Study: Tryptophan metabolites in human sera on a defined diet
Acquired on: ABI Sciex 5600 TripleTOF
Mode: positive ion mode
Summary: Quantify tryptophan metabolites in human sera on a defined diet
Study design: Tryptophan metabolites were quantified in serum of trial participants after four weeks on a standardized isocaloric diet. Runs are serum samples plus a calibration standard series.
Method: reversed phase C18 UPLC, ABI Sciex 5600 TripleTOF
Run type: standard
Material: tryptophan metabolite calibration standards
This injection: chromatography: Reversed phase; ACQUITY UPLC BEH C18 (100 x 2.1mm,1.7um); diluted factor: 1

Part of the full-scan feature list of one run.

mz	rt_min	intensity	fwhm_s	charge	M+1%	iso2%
217.131	9.28	4.8e2	53	-	-	-
391.335	9.28	4.8e2	48	-	-	-
142.980	9.28	3.6e2	16	-	-	-
125.976	9.28	3.3e2	21	-	-	-
122.975	9.28	3.1e2	16	-	-	-
355.156	9.28	3.1e2	21	-	-	-
300.182	9.28	3.0e2	14	-	-	-
279.128	9.28	3.0e2	28	-	-	-
341.139	9.28	3.0e2	16	-	-	-
99.958	9.28	2.9e2	12	-	-	-
138.994	9.28	2.8e2	46	-	-	-
153.106	9.28	2.8e2	9	-	-	-
215.152	9.28	2.6e2	28	-	-	-
383.345	9.28	2.5e2	14	-	-	-
172.013	9.28	2.5e2	37	-	-	-
217.885	9.28	2.5e2	21	-	-	-
393.348	9.28	2.4e2	14	-	-	-
187.080	9.28	2.3e2	18	-	-	-
241.281	9.28	2.3e2	55	-	-	-
315.218	9.47	3.5e2	18	-	-	-
149.038	9.51	5.0e2	46	-	-	-
116.939	9.51	2.3e2	9	-	-	-
178.141	9.51	2.3e2	14	-	-	-
262.889	9.55	2.6e2	34	-	-	-
220.140	9.55	2.3e2	25	-	-	-
126.973	9.62	7.0e2	25	-	-	-
97.970	9.74	7.3e2	25	-	-	-
136.124	9.78	2.7e2	14	-	-	-
188.075	9.78	2.6e2	9	-	-	-
209.104	9.78	2.5e2	28	-	-	-
213.134	9.81	2.9e2	21	-	-	-
199.117	10.01	3.3e2	16	-	-	-
193.143	10.01	3.0e2	11	-	-	-
129.079	10.01	2.9e2	11	-	-	-
191.126	10.01	2.7e2	11	-	-	-
352.357	10.08	6.3e2	14	-	-	-
341.138	10.08	2.8e2	14	-	-	-
245.915	10.08	2.8e2	18	-	-	-
239.155	10.08	2.5e2	14	-	-	-
199.156	10.08	2.3e2	14	-	-	-
